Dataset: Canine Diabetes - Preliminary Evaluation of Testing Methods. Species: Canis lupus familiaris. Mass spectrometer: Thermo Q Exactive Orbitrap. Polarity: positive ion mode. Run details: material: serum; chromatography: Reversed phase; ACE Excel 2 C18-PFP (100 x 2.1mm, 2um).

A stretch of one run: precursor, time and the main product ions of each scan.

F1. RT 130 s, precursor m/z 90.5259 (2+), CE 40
[56.9650 100]|[58.5048 9]|[60.9580 1]|[67.5100 43]|[74.9756 2]|[76.5152 53]|[77.0170 1]|[79.0179 10]|[85.5206 10]|[88.0231 12]|[97.0285 1]

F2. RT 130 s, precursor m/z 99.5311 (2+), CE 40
[55.0182 3]|[56.9651 100]|[58.5048 8]|[67.5101 51]|[70.0126 2]|[71.0492 6]|[72.0443 8]|[76.5151 66]|[77.0127 4]|[78.9972 2]|[79.0179 25]|[85.5204 18]|[88.0232 31]|[97.0078 16]

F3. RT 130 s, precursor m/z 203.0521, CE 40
[55.0495 56]|[72.9370 77]|[84.9598 100]|[90.9477 93]|[92.0820 56]|[108.0653 48]|[113.9644 61]|[116.9722 61]|[117.9801 73]|[174.9850 90]|[203.0524 94]

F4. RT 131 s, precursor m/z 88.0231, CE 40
[56.9651 100]|[60.0448 3]|[70.0651 4]|[70.0734 4]|[74.9756 2]|[77.0129 2]|[77.0170 1]|[79.0179 8]|[86.0183 2]|[88.0234 8]

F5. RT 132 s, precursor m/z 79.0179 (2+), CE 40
[56.9651 100]|[58.5048 5]|[67.5100 37]|[74.9753 2]|[76.5152 51]|[77.0171 1]|[79.0179 1]|[85.5205 8]|[88.0229 2]|[97.0077 1]

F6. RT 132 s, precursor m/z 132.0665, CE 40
[69.0700 19]|[86.0964 100]|[87.0995 3]

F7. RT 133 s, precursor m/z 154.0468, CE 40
[55.9347 36]|[64.0206 20]|[72.9372 90]|[90.9477 46]|[97.0077 100]|[99.0028 34]|[125.0015 28]

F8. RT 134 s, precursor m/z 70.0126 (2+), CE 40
[50.2786 2]|[53.0027 4]|[56.9651 100]|[58.5050 5]|[67.5101 38]|[76.5150 37]|[85.5202 3]|[109.8780 3]|[129.4393 2]

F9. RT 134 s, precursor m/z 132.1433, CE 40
[69.0700 19]|[86.0966 100]|[87.0996 3]

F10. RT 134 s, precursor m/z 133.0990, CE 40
[69.0702 21]|[70.0732 1]|[86.0966 100]|[87.0998 14]

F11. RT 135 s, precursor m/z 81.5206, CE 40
[53.0390 5]|[56.9651 100]|[60.9579 14]|[62.9901 1]|[74.9756 1]|[79.0543 1]

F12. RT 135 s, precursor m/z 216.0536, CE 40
[56.9651 78]|[84.9597 100]|[86.0967 9]|[102.9705 39]|[188.9248 10]

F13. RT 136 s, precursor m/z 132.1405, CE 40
[69.0700 19]|[86.0964 100]|[87.0997 2]

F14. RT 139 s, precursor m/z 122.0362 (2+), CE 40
[56.9651 100]|[58.5049 7]|[67.5101 29]|[69.0336 7]|[76.5151 34]|[79.0177 13]|[84.9596 17]|[85.5205 9]|[88.0230 19]|[97.9911 8]|[102.9701 4]|[116.0017 4]|[161.0117 16]|[179.0228 8]

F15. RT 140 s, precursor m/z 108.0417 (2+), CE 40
[56.9651 100]|[67.5100 14]|[76.5151 37]|[79.0177 37]|[79.0543 11]|[81.0006 16]|[81.0337 14]|[85.5204 12]|[88.0229 38]|[90.9033 16]|[97.0077 41]|[108.0445 17]|[125.9604 11]|[179.0217 13]

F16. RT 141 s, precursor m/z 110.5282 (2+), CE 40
[56.9651 100]|[58.5049 2]|[67.5100 19]|[69.0337 10]|[74.9754 2]|[76.5151 27]|[79.0177 4]|[85.5204 6]|[88.0232 7]|[97.9912 6]|[116.0016 5]|[143.0016 4]|[161.0117 17]|[179.0226 6]

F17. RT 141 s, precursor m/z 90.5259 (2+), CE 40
[56.0021 1]|[56.9651 100]|[58.5048 6]|[60.9579 1]|[67.5100 51]|[70.0126 1]|[74.9756 2]|[76.5151 49]|[77.0170 1]|[79.0179 9]|[85.5206 7]|[88.0231 11]

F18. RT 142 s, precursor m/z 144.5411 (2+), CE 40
[56.9651 20]|[69.0337 4]|[84.9597 100]|[85.0285 6]|[99.0203 6]|[99.0439 2]|[102.9704 26]|[108.0255 3]|[116.9659 5]|[120.9807 11]|[122.0189 4]|[138.9914 2]|[161.0121 5]|[179.0231 3]

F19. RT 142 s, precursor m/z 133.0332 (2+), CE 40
[56.9651 10]|[69.0336 3]|[69.0700 17]|[70.0732 1]|[86.0599 1]|[86.0964 100]|[87.0994 10]|[99.0204 1]|[122.0191 1]|[161.0122 4]|[179.0226 2]

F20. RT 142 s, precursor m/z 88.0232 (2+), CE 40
[56.9651 100]|[58.5049 6]|[59.0495 1]|[60.0447 3]|[67.5100 39]|[68.0118 1]|[70.0652 3]|[76.5152 49]|[77.0129 1]|[79.0177 7]|[85.5206 12]|[86.0179 2]|[88.0234 10]

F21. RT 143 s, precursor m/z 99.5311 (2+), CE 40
[56.9651 100]|[58.5048 7]|[67.5100 48]|[71.0492 5]|[72.0445 9]|[74.9754 3]|[76.5151 61]|[77.0129 2]|[79.0179 22]|[85.5206 20]|[86.0179 2]|[88.0231 29]|[88.5251 3]|[97.0077 20]

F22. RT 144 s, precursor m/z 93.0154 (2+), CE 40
[56.9651 92]|[57.0340 7]|[60.5018 7]|[60.9580 100]|[61.4443 4]|[69.5066 39]|[75.0264 8]|[76.5151 6]|[78.5117 55]|[81.0149 6]|[84.9598 40]|[90.0198 6]|[91.0102 8]|[102.9703 6]

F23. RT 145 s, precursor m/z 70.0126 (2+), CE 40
[56.9651 100]|[58.5051 9]|[67.5100 41]|[68.3452 2]|[73.6232 2]|[76.5153 44]|[85.5203 9]|[98.1616 2]|[136.5739 2]|[137.6498 2]

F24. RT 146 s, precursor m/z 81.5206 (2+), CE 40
[53.0390 2]|[56.9651 100]|[58.5050 2]|[60.9579 13]|[67.5101 39]|[69.5069 10]|[74.9754 2]|[76.5152 47]|[78.5119 9]|[79.0220 1]|[79.0543 2]|[85.5206 7]|[88.0231 2]|[97.0078 2]

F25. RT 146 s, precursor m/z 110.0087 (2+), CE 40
[53.3493 6]|[53.4692 6]|[56.9650 100]|[58.4279 5]|[67.0546 13]|[67.5101 30]|[72.9372 8]|[76.5154 31]|[79.0182 35]|[81.0335 11]|[83.0490 7]|[85.5207 9]|[88.0234 29]|[105.0036 8]

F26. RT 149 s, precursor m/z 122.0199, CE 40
[56.9651 31]|[60.9865 1]|[78.9970 5]|[79.0542 6]|[84.9597 100]|[85.9630 2]|[86.9928 2]|[88.0232 2]|[95.0491 2]|[97.0077 19]|[99.0033 2]|[102.9702 28]|[105.0031 3]|[122.0192 44]

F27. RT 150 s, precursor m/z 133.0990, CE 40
[86.0966 100]|[87.0998 12]

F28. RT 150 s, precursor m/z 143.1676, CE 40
[56.9651 11]|[84.9597 100]|[85.0285 2]|[102.9703 26]|[116.9723 1]|[120.9806 15]|[138.9916 3]

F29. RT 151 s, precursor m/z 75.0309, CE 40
[56.0498 22]|[56.9651 100]|[57.0212 20]|[57.0338 97]|[58.0290 52]

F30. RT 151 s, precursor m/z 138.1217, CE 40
[84.9598 1]|[91.1132 100]

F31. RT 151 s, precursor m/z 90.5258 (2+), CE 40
[56.9651 100]|[58.5049 6]|[67.5100 40]|[74.9757 1]|[76.5152 51]|[77.0170 1]|[79.0179 9]|[85.5206 8]|[88.0231 12]

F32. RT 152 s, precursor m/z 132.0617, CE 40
[86.0964 100]|[87.0999 2]

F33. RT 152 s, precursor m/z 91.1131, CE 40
[56.9651 100]|[68.0118 1]|[74.9754 2]|[77.0170 1]|[79.0179 7]|[88.0233 8]|[91.1132 4]

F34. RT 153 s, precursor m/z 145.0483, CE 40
[56.9651 16]|[69.0335 4]|[80.9450 3]|[84.9597 100]|[85.0286 9]|[85.9631 3]|[97.0074 4]|[99.0032 3]|[99.0440 4]|[102.9701 28]|[116.9660 12]|[120.9807 13]|[121.9660 2]|[122.0191 5]

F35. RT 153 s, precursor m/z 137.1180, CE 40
[56.9425 2]|[72.9372 3]|[90.1099 3]|[90.9477 5]|[91.1132 100]|[108.9581 2]

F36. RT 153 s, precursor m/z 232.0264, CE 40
[86.0966 100]|[189.1393 7]|[204.0316 13]|[214.1051 6]

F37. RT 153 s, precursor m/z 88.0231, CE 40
[56.9651 100]|[60.0447 3]|[70.0653 2]|[74.9754 2]|[77.0129 3]|[77.0171 2]|[79.0178 6]|[88.0232 8]

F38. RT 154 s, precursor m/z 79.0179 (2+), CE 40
[56.9651 100]|[58.5048 6]|[67.5100 40]|[74.9757 2]|[76.5152 47]|[79.0180 1]|[85.5206 5]|[88.0235 2]|[97.0078 1]

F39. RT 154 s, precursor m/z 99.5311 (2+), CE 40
[56.9651 100]|[58.5048 8]|[67.5100 44]|[71.0493 6]|[72.0443 9]|[74.9754 3]|[76.5151 57]|[77.0127 4]|[78.9970 3]|[79.0180 20]|[85.5204 18]|[88.0232 39]|[97.0078 18]|[97.0285 6]

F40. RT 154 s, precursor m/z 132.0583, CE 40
[86.0966 100]|[87.0996 2]

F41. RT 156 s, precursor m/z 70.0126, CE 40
[56.9651 100]|[57.0261 3]|[58.5049 12]|[67.5100 31]

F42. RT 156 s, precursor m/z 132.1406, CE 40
[86.0966 100]|[87.0998 4]

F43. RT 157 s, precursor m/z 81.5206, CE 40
[53.0390 2]|[56.0022 1]|[56.9651 100]|[60.9581 16]|[74.9754 2]|[79.0176 1]|[79.0542 1]

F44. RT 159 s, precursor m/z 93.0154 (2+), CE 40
[56.9651 74]|[57.0337 5]|[60.5015 7]|[60.9580 100]|[69.5064 38]|[75.0262 15]|[76.5150 16]|[78.5117 51]|[84.9599 37]|[87.5167 6]|[90.0195 16]|[91.0101 9]|[102.9704 6]|[120.9806 7]

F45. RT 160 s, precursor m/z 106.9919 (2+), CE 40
[56.9651 23]|[60.9580 11]|[63.7561 3]|[71.9294 3]|[74.4395 3]|[78.9970 7]|[79.0543 23]|[88.9527 28]|[88.9907 4]|[92.0762 3]|[95.0488 3]|[97.0077 100]|[138.4876 3]|[171.6364 3]

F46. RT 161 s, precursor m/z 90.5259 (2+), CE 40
[56.9651 100]|[58.5048 8]|[67.5100 40]|[68.0118 1]|[74.9754 2]|[76.5151 51]|[79.0180 9]|[85.5206 10]|[88.0232 12]

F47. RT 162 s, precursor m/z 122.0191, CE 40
[56.9651 27]|[61.0399 15]|[71.9516 2]|[78.9970 2]|[79.0543 2]|[84.9598 100]|[86.9928 2]|[95.0491 2]|[97.0077 20]|[99.0029 5]|[102.9704 28]|[105.0032 8]|[122.0192 49]

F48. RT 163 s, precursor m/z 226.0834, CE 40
[63.0074 54]|[72.9372 100]|[82.0251 54]|[113.9635 61]|[131.9741 75]|[135.0264 59]|[158.9869 68]

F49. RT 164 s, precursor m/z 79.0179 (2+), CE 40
[56.9651 100]|[58.5049 5]|[67.5100 35]|[74.9754 2]|[76.5151 47]|[77.0170 1]|[79.0178 2]|[85.5206 8]|[88.0231 2]|[97.0078 2]

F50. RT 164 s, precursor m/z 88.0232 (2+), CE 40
[56.9651 100]|[58.5049 6]|[60.0447 3]|[67.5100 39]|[70.0652 2]|[74.9754 1]|[76.5152 47]|[77.0131 2]|[79.0179 7]|[85.5206 8]|[86.0183 2]|[88.0231 8]

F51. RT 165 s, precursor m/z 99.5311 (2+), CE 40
[56.9651 100]|[58.5048 10]|[67.5100 41]|[71.0492 5]|[72.0446 11]|[76.5151 73]|[77.0129 2]|[78.9970 4]|[79.0177 23]|[85.5204 21]|[86.0180 2]|[88.0232 37]|[97.0077 22]|[97.0286 4]

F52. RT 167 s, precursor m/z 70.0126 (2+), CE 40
[56.9651 100]|[58.5049 10]|[67.5100 41]|[76.5153 46]|[85.5206 5]|[115.2779 2]|[118.3876 3]|[124.3449 3]

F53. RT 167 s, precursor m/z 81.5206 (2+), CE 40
[53.0390 2]|[56.9651 100]|[58.5048 5]|[60.9581 16]|[67.5101 43]|[69.5067 8]|[74.9757 1]|[76.5151 59]|[78.5117 10]|[79.0545 1]|[85.5205 10]|[88.0233 2]|[98.3520 1]|[161.2269 1]

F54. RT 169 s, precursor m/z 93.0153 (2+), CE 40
[56.9651 100]|[57.0338 16]|[60.5013 8]|[60.9579 89]|[69.5065 47]|[75.0262 10]|[76.5153 10]|[78.5117 64]|[84.1880 4]|[84.9599 44]|[90.0200 8]|[91.0099 7]|[102.9700 8]|[157.5321 4]

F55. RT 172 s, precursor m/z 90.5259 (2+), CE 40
[56.9651 100]|[58.5048 5]|[60.9580 1]|[67.5100 40]|[74.9754 2]|[76.5151 53]|[79.0179 9]|[85.5206 9]|[88.0232 10]

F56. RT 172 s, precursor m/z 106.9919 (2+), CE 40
[56.9651 24]|[60.9580 15]|[71.9292 5]|[78.9970 7]|[79.0542 25]|[84.3035 4]|[87.2876 4]|[88.9529 27]|[88.9901 5]|[95.0496 4]|[97.0077 100]|[125.0114 17]|[125.9616 4]|[140.0990 4]

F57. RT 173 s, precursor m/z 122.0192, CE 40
[56.9651 22]|[61.0399 14]|[71.9518 1]|[78.9970 2]|[84.9597 100]|[85.9632 3]|[88.0232 2]|[93.0444 11]|[95.0491 2]|[97.0078 13]|[99.0035 5]|[102.9704 26]|[105.0030 8]|[122.0190 32]

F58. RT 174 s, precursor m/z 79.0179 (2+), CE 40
[56.9651 100]|[58.5048 4]|[67.5100 36]|[68.0116 1]|[74.9755 2]|[76.5151 48]|[79.0177 1]|[85.5206 8]|[88.0230 3]|[97.0079 2]

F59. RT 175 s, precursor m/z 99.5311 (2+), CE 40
[56.9651 100]|[58.5050 7]|[67.5101 37]|[71.0490 5]|[72.0444 8]|[76.5151 69]|[77.0129 2]|[78.9970 4]|[79.0179 23]|[85.5205 18]|[86.0180 4]|[88.0231 32]|[97.0077 19]|[97.0283 2]

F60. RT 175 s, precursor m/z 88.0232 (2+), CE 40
[56.9651 100]|[58.5048 8]|[60.0447 2]|[67.5100 40]|[68.0115 1]|[70.0652 3]|[74.9756 2]|[76.5152 44]|[77.0127 2]|[77.0171 2]|[79.0179 6]|[85.5206 10]|[86.0180 2]|[88.0234 9]
